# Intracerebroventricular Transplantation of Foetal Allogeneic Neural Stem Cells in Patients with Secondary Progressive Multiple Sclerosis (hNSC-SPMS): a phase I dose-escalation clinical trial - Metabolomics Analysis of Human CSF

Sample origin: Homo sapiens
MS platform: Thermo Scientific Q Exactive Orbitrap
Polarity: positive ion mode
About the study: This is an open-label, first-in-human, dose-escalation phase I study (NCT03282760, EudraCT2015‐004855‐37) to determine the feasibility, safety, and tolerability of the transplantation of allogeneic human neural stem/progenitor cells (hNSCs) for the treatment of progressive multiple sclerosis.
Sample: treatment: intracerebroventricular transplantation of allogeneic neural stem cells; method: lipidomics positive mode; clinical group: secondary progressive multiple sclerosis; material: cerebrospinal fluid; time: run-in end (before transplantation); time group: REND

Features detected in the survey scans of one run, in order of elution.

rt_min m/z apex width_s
2.07 496.4203 4.9e4 16
2.07 349.0000 3.0e4 10
2.07 286.0786 2.6e4 8
2.07 128.1071 2.5e4 54
2.07 411.0095 2.1e4 5
2.09 558.1357 2.2e5 5
2.09 408.1172 2.9e4 48
2.09 211.1441 2.9e4 53
2.11 387.3101 1.9e5 6
2.11 427.3028 8.6e4 5
2.11 452.3944 5.1e4 19
2.11 524.3708 3.2e4 8
2.11 158.1175 3.1e4 20
2.13 297.2785 4.2e4 13
2.15 695.3577 2.1e5 5
2.15 614.1427 2.0e5 8
2.15 609.2179 2.0e5 4
2.15 393.2896 1.6e5 5
2.15 336.3261 7.8e4 13
2.15 659.2873 7.5e4 9
2.15 341.3054 6.6e4 13
2.15 495.2696 5.7e4 5
2.15 451.3429 2.8e4 8
2.17 523.1329 2.0e5 6
2.17 581.1142 1.9e5 6
2.17 317.0891 1.6e5 6
2.17 376.0940 1.4e5 6
2.17 257.2666 1.3e5 20
2.17 536.1656 9.0e4 8
2.17 610.2390 6.1e4 6
2.17 354.3358 5.9e4 13
2.17 612.2165 4.4e4 6
2.17 299.2576 3.9e4 13
2.17 190.0498 3.6e4 11
2.17 158.9723 3.3e4 24
2.17 412.3888 3.2e4 9
2.17 430.3891 2.9e4 9
2.20 635.1266 1.5e5 9
2.20 525.0945 1.2e5 13
2.20 583.1543 8.9e4 4
